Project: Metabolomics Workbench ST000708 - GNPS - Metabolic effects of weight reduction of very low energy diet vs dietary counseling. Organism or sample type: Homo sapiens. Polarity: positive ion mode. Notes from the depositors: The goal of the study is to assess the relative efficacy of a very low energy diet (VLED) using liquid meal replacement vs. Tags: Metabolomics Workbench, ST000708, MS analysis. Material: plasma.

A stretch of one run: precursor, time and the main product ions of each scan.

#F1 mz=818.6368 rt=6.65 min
760.5816[1000]
184.0725[235]

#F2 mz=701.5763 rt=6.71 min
338.2760[1000]
337.2722[895]
364.2591[512]
560.5089[466]
365.2635[438]
683.5134[83]
461.2841[81]
460.2769[58]
266.2834[45]
279.2673[42]
280.2699[39]
267.2870[37]
559.5031[34]
699.2935[23]

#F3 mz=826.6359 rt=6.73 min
768.5851[1000]
826.6382[261]
184.0729[99]
766.4858[21]
744.4828[15]
767.5004[15]
641.5856[14]
627.5392[13]

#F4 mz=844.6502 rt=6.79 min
786.5981[1000]
844.6469[247]
184.0724[108]

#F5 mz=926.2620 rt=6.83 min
926.2631[1000]
786.5992[174]
891.2383[166]
355.0704[136]
430.0858[89]
445.1188[77]
809.5837[66]
341.0243[61]
357.0613[61]
373.1051[56]
446.1245[56]
372.0985[56]
371.1375[51]
266.9928[49]

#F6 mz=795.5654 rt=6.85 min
654.5417[1000]
184.0727[381]
653.5398[132]
652.5353[120]
185.0751[48]
787.6010[24]
786.5782[18]

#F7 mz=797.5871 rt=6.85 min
786.5953[1000]
184.0730[426]
787.6007[129]
749.4973[99]
656.5439[91]
185.0735[79]
625.5019[77]
628.5298[44]
750.4940[40]
738.4551[40]
738.5531[40]
608.5775[38]
738.5092[33]
625.5248[33]

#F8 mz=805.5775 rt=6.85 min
805.5714[1000]
502.3305[105]
414.2691[85]
506.3667[61]
718.5788[59]
718.5607[55]
502.3103[39]
663.4331[38]
603.5189[33]
184.0710[30]
447.2794[26]
502.2561[22]
786.6162[21]
747.5982[20]

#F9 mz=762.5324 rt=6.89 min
184.0745[1000]
385.2696[909]
378.2747[386]
186.0748[252]
185.0739[197]
621.5125[160]
744.5360[85]
621.4935[52]
760.1353[51]

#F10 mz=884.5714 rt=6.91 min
884.5692[1000]
824.4796[302]
627.5320[94]
769.5662[83]
116.1423[55]
184.0744[53]
764.4726[46]
826.6174[38]
744.5726[27]
258.0887[27]
627.5549[25]
824.5479[19]
769.5170[19]
628.5534[17]

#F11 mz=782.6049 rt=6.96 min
782.5975[1000]
184.0718[138]
627.5334[55]
641.5461[26]
739.4459[12]
739.4751[11]
341.3010[7]
459.2229[7]
723.4582[6]

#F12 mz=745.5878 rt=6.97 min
604.5350[1000]
603.5322[126]
184.0728[73]
602.6124[16]
185.0755[13]

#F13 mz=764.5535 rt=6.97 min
764.5498[1000]
387.2910[207]
579.5324[193]
623.5427[113]
378.2756[107]
604.5331[97]
361.2741[31]
404.2883[22]
603.5231[21]
484.2755[15]
746.5553[14]
404.3130[12]
293.2849[12]
762.1133[10]

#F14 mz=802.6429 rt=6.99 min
744.5841[1000]
603.5305[267]
413.3028[257]
390.2765[137]
184.0723[134]
661.5507[112]
784.5411[22]
361.2731[15]
715.5504[13]
745.5698[13]
742.2097[12]
337.2780[12]
387.2871[11]
185.0741[11]

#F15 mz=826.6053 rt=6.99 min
826.6022[1000]
627.5349[455]
768.5513[359]
766.5016[51]
603.5305[48]
723.4728[28]
767.5038[26]
184.0701[25]
341.3007[25]
766.5324[23]
482.3281[23]
768.6169[19]
768.4989[15]
603.4982[15]

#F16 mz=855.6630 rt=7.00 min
627.5306[1000]
768.5457[955]
797.6126[62]
341.3024[61]
797.6462[50]
797.5848[40]
754.5343[18]
88.1125[15]
792.5083[11]

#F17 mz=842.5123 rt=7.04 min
782.5010[1000]
783.5280[514]
784.5782[468]
739.4576[409]
725.5219[113]
455.1767[89]
657.5706[78]
755.5536[78]
459.2161[59]
657.5907[55]
659.5444[48]
146.9838[32]
601.5163[32]
786.5916[27]

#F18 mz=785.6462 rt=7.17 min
785.6439[1000]
184.0718[289]
726.5068[133]
602.5176[87]
580.5340[26]
146.9819[20]
601.5135[16]
725.5019[11]
580.5591[10]
783.1199[10]
767.6500[8]
124.9996[7]

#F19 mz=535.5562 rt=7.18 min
265.2718[1000]
264.2685[939]
517.5139[221]
283.2826[134]
282.2781[130]
253.2717[105]
252.2700[96]
505.5152[52]
271.2830[24]
270.2773[20]
533.8188[20]

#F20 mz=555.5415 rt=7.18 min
537.5334[1000]
265.2714[340]
266.2750[238]
555.5395[200]
264.2668[148]
535.5258[99]
519.5231[87]
267.2785[78]
283.2850[35]
284.2819[34]
253.2716[29]
507.5294[25]
538.5441[23]
285.2904[19]

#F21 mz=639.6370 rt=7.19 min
639.6354[1000]
88.1131[396]
534.5221[161]
552.5336[55]
264.2689[52]
516.5181[9]
252.2700[8]
282.2807[8]

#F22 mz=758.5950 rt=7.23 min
184.0729[1000]
617.5485[678]
715.5134[70]
756.1733[41]
392.2929[34]
756.1346[33]
715.4579[33]
361.2756[31]

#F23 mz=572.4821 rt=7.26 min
572.4814[1000]
411.3473[425]
439.3766[363]
355.2908[362]
383.3257[225]
327.2600[208]
383.2967[186]
309.2803[123]
155.1444[121]
355.2709[91]
185.1526[82]
411.3234[49]
81.0788[44]
537.4811[42]

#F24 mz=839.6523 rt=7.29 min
752.5549[1000]
361.2789[223]
392.2942[155]
184.0734[73]
392.2791[49]
611.5253[49]
611.5541[39]
307.3063[27]
449.3491[26]
734.5526[25]
88.1128[25]
792.5480[21]
780.5593[21]
654.5671[19]

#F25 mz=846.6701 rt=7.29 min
788.6218[1000]
184.0730[564]
786.4769[66]
759.5859[56]
661.6223[50]
578.3494[39]
661.5994[38]
579.5323[34]
787.5375[33]
400.3539[33]
786.5171[26]
772.5620[26]

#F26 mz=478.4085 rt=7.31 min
88.1130[1000]
337.2730[146]
88.0801[12]
87.8762[11]

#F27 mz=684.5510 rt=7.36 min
684.5571[1000]
643.2871[324]
387.2875[251]
667.5338[163]
337.2661[158]
667.5030[147]
389.3099[100]
649.5274[54]
643.3233[53]
313.2451[48]
313.2620[48]
413.3084[48]
339.2674[46]
580.5424[42]

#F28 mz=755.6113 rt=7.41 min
364.2919[1000]
363.2886[918]
614.5554[565]
392.2914[535]
393.2946[464]
487.2970[79]
737.5674[72]
486.2940[55]
307.2982[40]
613.5491[35]
294.3162[34]
308.3017[33]
295.3174[30]
753.1685[30]

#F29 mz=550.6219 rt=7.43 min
550.6255[1000]
265.2695[124]
264.2679[86]
266.2750[56]
532.5381[46]
283.2812[22]
520.5321[17]
252.2703[16]
253.2724[15]
548.8591[13]
286.2962[11]
298.3412[10]
254.2629[9]
548.7989[6]

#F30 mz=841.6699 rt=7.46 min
754.5714[1000]
363.2888[216]
613.5628[127]
392.2955[105]
781.4724[89]
656.5649[73]
184.0727[63]
450.3628[56]
486.2859[45]
613.5208[37]
656.5905[32]
392.2811[31]
392.2570[28]
781.5347[28]

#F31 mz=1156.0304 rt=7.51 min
589.4756[1000]
588.5284[199]
590.4825[23]
587.6619[18]
590.4570[11]
590.5280[11]

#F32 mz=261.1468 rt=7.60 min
98.9760[1000]
159.0328[540]
99.9781[504]
141.0039[320]
139.9999[286]
160.0358[244]
201.0204[176]
160.0118[163]
158.9984[122]
113.0573[103]
219.1259[95]
201.0597[91]
200.9716[91]
140.9581[74]

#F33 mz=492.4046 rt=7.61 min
102.1281[1000]
492.4038[374]
475.2901[333]
363.1720[267]
307.1107[98]
419.2335[74]
100.1149[72]
391.2802[71]
251.0600[44]
101.1174[34]
60.0861[32]
149.0253[24]
411.0884[20]
363.1981[14]

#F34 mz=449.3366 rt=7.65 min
449.3367[1000]
59.0630[740]
350.3699[33]

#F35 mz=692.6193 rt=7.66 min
692.6147[1000]
577.5299[304]
100.1121[202]
663.4308[178]
577.5057[151]
551.3412[93]
495.2491[88]
320.1976[53]
495.2676[51]
657.3412[51]
311.2813[47]
607.4139[33]
551.3085[23]
657.6235[17]

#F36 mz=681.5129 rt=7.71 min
664.4527[1000]
608.3904[296]
552.3293[200]
496.2652[146]
495.2622[61]
551.3262[45]
607.3870[33]
440.2037[28]
439.2024[20]

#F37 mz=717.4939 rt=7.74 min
657.4749[1000]
319.1918[832]
602.5223[793]
321.2050[427]
375.2219[205]
640.3332[80]
616.1682[79]
184.0715[57]
699.5536[56]
657.4352[41]
699.6003[28]
616.1927[26]

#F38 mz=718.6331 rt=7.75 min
718.6330[1000]
100.1124[263]
603.5400[221]
658.4734[113]
327.2831[65]
319.2021[28]
700.5806[28]
313.2731[26]
392.2995[25]
376.2217[20]
577.5110[20]
83.0874[16]
321.2258[15]
392.3333[12]

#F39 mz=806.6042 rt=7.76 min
806.5962[1000]
361.2739[113]
665.5787[102]
415.3155[94]
446.3386[92]
392.2898[47]
788.5936[21]
269.2343[10]
642.4982[9]
420.3156[9]
387.2881[9]
389.2977[8]
804.0060[8]
804.0537[7]

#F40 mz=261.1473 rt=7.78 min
98.9760[1000]
159.0309[660]
201.0578[393]
99.9786[293]
141.0413[274]
141.0052[230]
140.9677[219]
140.0034[219]
160.0325[192]
201.0278[175]
191.0879[170]
219.1146[137]
200.9787[131]
158.9984[116]

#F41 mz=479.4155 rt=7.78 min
88.1132[1000]
89.1154[265]
391.2675[23]
132.1602[13]

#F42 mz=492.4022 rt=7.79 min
102.1279[1000]
492.4035[424]
475.2999[226]
363.1731[161]
419.2451[90]
307.1133[49]
251.0545[35]
149.0194[34]
100.1116[33]
475.3260[27]
251.0382[24]
369.0209[24]
60.0845[20]
419.2201[19]

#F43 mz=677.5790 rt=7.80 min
677.5826[1000]
579.5412[820]
617.1862[365]
59.0625[212]
617.1488[54]
380.2816[42]

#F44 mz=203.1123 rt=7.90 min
82.9990[1000]
143.0515[546]
101.0082[468]
143.0257[346]
161.9669[285]
102.0943[169]
101.9500[106]
186.0468[72]
102.1268[53]

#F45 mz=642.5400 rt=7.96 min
385.2731[1000]
625.5068[161]
311.2292[127]
625.5658[82]
107.0834[56]
313.2830[56]
625.5303[45]
624.5740[45]
385.3022[44]
577.5198[43]
59.0721[18]
189.1299[16]
225.1553[16]
495.4680[13]

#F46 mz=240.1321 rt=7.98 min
127.0864[1000]
85.0412[831]
198.0917[186]
198.1265[147]
177.0475[111]
149.0206[111]
156.0830[78]
223.1189[63]
114.0336[60]
198.1632[59]
139.1069[49]
88.1127[39]
103.0373[28]

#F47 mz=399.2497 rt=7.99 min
399.2454[1000]
338.9673[689]
256.9648[350]
299.1607[325]
381.3109[222]
278.9278[106]
199.0690[98]
180.9798[98]
338.9936[84]
381.2804[65]
199.0776[64]
298.1745[63]
381.3404[53]
320.1868[33]

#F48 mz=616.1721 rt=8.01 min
616.1721[1000]
557.1586[171]
498.1503[24]
339.2910[16]
581.5490[15]
580.5253[13]
581.5132[8]
577.5273[8]
341.2978[8]
580.5063[7]
313.2642[7]
601.1533[6]
577.5056[6]

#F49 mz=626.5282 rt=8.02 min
521.4519[1000]
383.3126[542]
353.2681[386]
409.3248[300]
355.2782[275]
381.3032[241]
521.4821[169]
355.2986[121]
109.1022[109]
465.3940[96]
411.3419[90]
327.2400[81]
591.5147[72]
278.2512[49]

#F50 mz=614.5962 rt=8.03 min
579.5230[1000]
314.2777[154]
341.2943[124]
340.2926[113]
315.2802[103]
313.2740[87]
597.5348[66]
339.2913[64]
577.5055[21]
578.5122[13]
339.3065[12]
311.2721[11]

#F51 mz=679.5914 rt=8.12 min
679.5889[1000]
59.0637[136]
379.2816[63]
382.3050[62]
380.2907[58]
381.3055[46]
602.5351[36]
408.3194[23]
574.4873[21]
602.5104[21]
677.3983[19]
490.4111[16]
603.5621[14]
574.5112[14]

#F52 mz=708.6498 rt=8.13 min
708.6437[1000]
88.1120[719]
626.5320[127]
593.5508[112]
663.4689[107]
603.5871[70]
495.2602[61]
262.2464[60]
691.4532[48]
607.3660[45]
603.5621[23]
88.0742[13]
100.1132[12]
659.6299[12]

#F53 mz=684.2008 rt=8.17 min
684.1988[1000]
429.0872[241]
341.0168[165]
355.0680[96]
221.0815[47]
281.0529[31]
267.0003[28]
207.0317[26]
147.0640[16]
489.0608[14]
400.9841[12]
295.1003[10]
667.1960[7]
651.1451[7]

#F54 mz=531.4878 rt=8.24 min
419.3513[1000]
475.4050[593]
149.0591[552]
167.0695[428]
475.4262[274]
107.0465[213]
163.1104[162]
189.1075[98]
489.4870[79]
205.1184[51]
489.4526[39]
71.0861[15]

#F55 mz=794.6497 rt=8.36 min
794.6487[1000]
521.3805[229]
575.4990[184]
497.3812[136]
745.5929[40]
264.2667[28]
614.6248[20]
523.4017[17]
759.6463[14]
577.5169[12]
495.3677[12]
489.3529[9]
503.4109[8]
185.1156[7]

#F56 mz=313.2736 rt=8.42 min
313.2721[1000]
149.0223[629]
91.0549[468]
205.0847[166]
57.0720[34]
257.2463[34]
239.0679[22]
71.0874[21]
296.1896[18]
121.0268[18]
95.0875[16]
239.2353[16]
296.2136[15]
269.0387[14]

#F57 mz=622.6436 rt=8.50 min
604.6006[1000]
264.2679[427]
586.5938[90]
282.2778[59]
252.2694[33]
236.2353[23]
250.2522[21]
337.2697[18]
339.2883[18]
574.5858[16]
340.3567[11]

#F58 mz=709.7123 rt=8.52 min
709.7144[1000]
88.1125[222]
604.5920[124]
604.6224[55]
692.4638[45]
264.2724[28]
622.6292[24]
627.5240[19]
649.5269[15]
622.5891[14]
281.2456[10]
622.6078[10]
59.0664[7]

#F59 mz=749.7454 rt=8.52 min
749.7444[1000]
632.6293[324]
102.1277[234]
430.3229[137]
630.5197[79]
630.6198[42]
493.3836[41]
264.2754[30]
102.1422[30]
714.6259[30]
689.5217[29]
650.6550[28]
631.6143[28]
689.5457[14]

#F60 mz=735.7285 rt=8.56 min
735.7294[1000]
88.1129[226]
630.6142[173]
648.6211[54]
648.6527[22]
718.5175[18]
653.5640[16]
718.7464[15]
733.3693[13]
630.6854[9]
184.0675[8]
675.7522[7]
648.6381[7]
264.2567[7]

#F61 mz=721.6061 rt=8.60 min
721.6125[1000]
451.2188[501]
580.5325[375]
604.6003[155]
623.4733[137]
59.0674[133]
612.6193[125]
719.1593[102]
623.5161[95]
603.9914[93]
124.9334[71]
606.5662[62]
59.0606[42]
580.5067[30]

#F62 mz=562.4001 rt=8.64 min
562.3977[1000]
88.1124[599]
433.3486[193]
504.1865[69]
545.3574[24]

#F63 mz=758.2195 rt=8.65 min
758.2186[1000]
281.0499[182]
503.1066[132]
341.0159[105]
429.0889[85]
415.0359[57]
355.0691[53]
221.0831[37]
147.0640[18]
207.0318[18]
326.9652[16]
295.1014[9]
266.9966[8]
741.1911[8]

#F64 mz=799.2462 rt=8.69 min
799.2432[1000]
391.2708[129]
59.0630[67]
392.2763[50]
782.5389[40]
149.0177[34]
59.0729[34]
525.3990[33]
498.3952[32]
739.1136[30]
374.9986[28]
659.6250[19]
279.1617[18]
392.3028[13]

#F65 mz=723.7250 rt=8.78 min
663.4514[1000]
706.5107[917]
607.3903[281]
88.1152[191]
608.5626[182]
59.0637[158]
663.4991[157]
618.6156[101]
603.5492[100]
664.2246[78]
88.1092[41]

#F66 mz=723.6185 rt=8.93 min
632.6300[1000]
723.6259[1000]
706.5151[659]
650.6365[571]
663.4487[463]
614.6193[287]
74.0989[272]
607.3798[266]
706.4871[255]
59.0623[249]
632.6531[241]
264.2682[240]
608.5643[118]
591.4144[117]

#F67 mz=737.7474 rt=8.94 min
737.7421[1000]
88.1131[249]
632.6320[168]
650.6410[61]
264.2679[33]
702.5787[23]
702.5435[11]
432.2817[11]
614.6124[11]
650.6875[7]
179.0009[6]
720.5271[6]

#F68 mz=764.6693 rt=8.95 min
764.6617[1000]
579.5342[959]
102.1299[116]
729.5864[113]
184.0728[94]
100.1124[83]
729.7203[81]
663.4321[61]
617.1852[59]
623.4971[45]
455.6928[38]
74.0984[38]
599.4908[29]
95.0845[17]

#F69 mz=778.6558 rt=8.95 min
743.6147[1000]
88.1136[254]
473.3289[220]
221.0459[182]
575.5027[132]
761.6389[65]
725.6055[61]
461.2906[60]
547.4606[51]
193.0180[38]
549.4784[37]
209.0053[36]
713.5685[34]
237.0426[32]

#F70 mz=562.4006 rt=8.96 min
562.4001[1000]
545.4473[675]
275.1668[459]
545.4686[407]
88.1134[386]
219.0990[238]
489.4266[215]
433.3682[203]
121.0651[143]
527.4383[93]
247.1701[76]
257.1630[74]
177.0926[61]
163.0711[59]

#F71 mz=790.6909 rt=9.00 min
605.5489[1000]
100.1133[551]
184.0746[334]
772.5740[150]
773.5504[86]
747.4783[84]
747.5373[84]
649.4912[78]
649.6423[78]
697.3120[61]
74.0998[51]
399.2934[46]
629.5219[39]
551.4857[36]

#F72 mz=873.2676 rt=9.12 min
59.0617[1000]
601.5074[359]
855.7119[342]
791.6295[329]
576.5303[281]
813.4303[250]
856.7031[171]
788.5945[164]
786.5863[164]
313.2625[155]
576.4490[140]

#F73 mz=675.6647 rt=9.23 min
640.6253[1000]
360.3509[315]
675.6631[104]
658.6375[35]
638.5869[14]

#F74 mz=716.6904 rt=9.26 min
716.6892[1000]
59.0629[153]
601.5128[10]
609.2399[6]
600.4914[6]
714.4009[5]

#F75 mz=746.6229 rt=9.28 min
746.6290[1000]
523.4678[672]
88.1132[370]
680.6229[248]
473.3613[191]
686.6176[170]
501.3906[102]
601.5178[80]
702.5869[57]
89.1164[49]
161.1301[42]
640.6412[24]
664.6428[18]
681.6216[17]

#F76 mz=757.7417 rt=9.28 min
757.7404[1000]
100.1129[242]
697.5883[222]
337.2411[91]
338.2443[63]
83.0869[16]
696.5896[13]
398.2918[11]
397.2917[10]
755.3375[9]
637.5422[7]
637.5168[6]

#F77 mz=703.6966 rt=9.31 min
703.6940[1000]
640.6470[35]
701.4549[24]
313.2315[20]
59.0652[7]
101.1283[7]

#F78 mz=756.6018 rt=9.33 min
756.6026[1000]
696.5831[344]
337.2402[202]
636.5459[15]
184.0762[13]
397.2976[12]
360.3578[8]
397.2802[7]
416.3058[7]
100.1128[5]

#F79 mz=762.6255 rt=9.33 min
465.3915[1000]
491.4068[601]
575.4993[486]
463.3755[474]
601.5152[404]
573.4847[395]
545.4521[337]
519.4355[290]
547.4696[290]
489.3917[270]
680.6158[253]
745.6332[192]
517.4228[177]
467.4080[80]

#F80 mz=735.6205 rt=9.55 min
735.6266[1000]
679.5577[968]
623.5078[691]
353.2123[270]
409.2808[158]
511.3864[59]
679.5185[45]
199.0740[37]
409.2598[35]
623.5506[22]

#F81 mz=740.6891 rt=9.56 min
467.3954[1000]
466.3956[783]
579.5225[686]
523.4624[492]
551.4899[367]
440.3777[365]
441.3834[352]
465.3922[299]
578.5212[290]
495.4304[275]
522.4587[273]
550.4860[237]
494.4248[211]
469.4114[204]

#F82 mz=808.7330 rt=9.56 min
577.5173[1000]
88.1129[351]
549.4893[156]
523.4736[61]
521.4465[61]
551.5084[58]
535.4326[50]
773.6060[49]
773.6317[44]
493.4321[44]
547.4576[33]
547.4779[31]
509.4302[23]
265.2457[23]

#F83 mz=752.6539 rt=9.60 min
623.4999[1000]
481.4247[608]
535.4697[567]
493.4212[560]
567.4384[468]
679.5592[449]
549.4879[380]
353.2074[319]
297.1470[313]
509.4533[258]
507.4332[245]
479.4100[244]
563.5033[238]
511.3702[229]

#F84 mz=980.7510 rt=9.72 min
963.7269[1000]
980.7560[425]
822.6640[121]
655.4877[116]
429.0912[103]
291.2316[95]
281.0497[74]
504.1023[68]
355.0704[60]
503.1017[58]
430.0884[35]
341.0142[30]
898.6990[28]
347.2591[27]

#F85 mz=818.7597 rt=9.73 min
521.4471[1000]
801.6837[990]
520.4421[878]
601.5070[833]
522.4557[665]
519.4333[599]
523.4613[583]
600.5051[522]
518.4240[449]
575.4916[332]
603.5253[327]
573.4772[327]
547.4616[323]
545.4487[290]

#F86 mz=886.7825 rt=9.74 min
886.7746[1000]
575.5001[250]
88.1131[164]
869.7146[58]
601.5187[50]
599.5020[22]
603.5282[14]
587.4691[14]
627.5266[11]
589.4818[10]
613.4816[8]
573.4881[6]
599.4762[5]

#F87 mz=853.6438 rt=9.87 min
771.6436[1000]
853.6511[553]
599.4945[43]
802.6376[39]
818.6549[33]
848.6828[27]
850.9343[23]
515.3983[18]
621.5129[14]
575.4874[14]
508.4435[13]
580.4992[11]
521.4915[10]

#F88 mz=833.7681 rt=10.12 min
576.5029[1000]
560.4729[795]
536.4729[679]
574.4889[634]
538.4866[505]
575.5045[415]
562.4885[408]
816.7110[395]
559.4712[390]
548.4749[338]
534.4583[333]
537.4823[312]
535.4715[296]
573.4938[263]

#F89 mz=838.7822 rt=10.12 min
838.7737[1000]
88.1127[237]
551.5086[56]
579.5316[55]
773.5397[29]
495.4351[28]
761.4940[27]
549.5059[21]
524.4672[20]
836.0551[20]
835.9972[17]
496.4564[16]
523.4629[15]
550.4866[13]

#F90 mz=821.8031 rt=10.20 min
548.4733[1000]
576.5046[838]
524.4730[827]
547.4693[535]
523.4705[483]
522.4586[403]
550.4886[357]
575.5020[354]
578.5191[314]
521.4545[224]
549.4852[175]
604.5341[172]
577.5166[129]
552.5049[120]

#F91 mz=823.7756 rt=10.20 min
549.4702[1000]
550.4805[807]
578.5117[635]
525.4775[633]
524.4689[591]
577.5055[566]
548.4703[506]
526.4794[477]
523.4652[380]
576.5054[320]
551.4919[316]
552.4973[275]
522.4539[222]
580.5238[183]
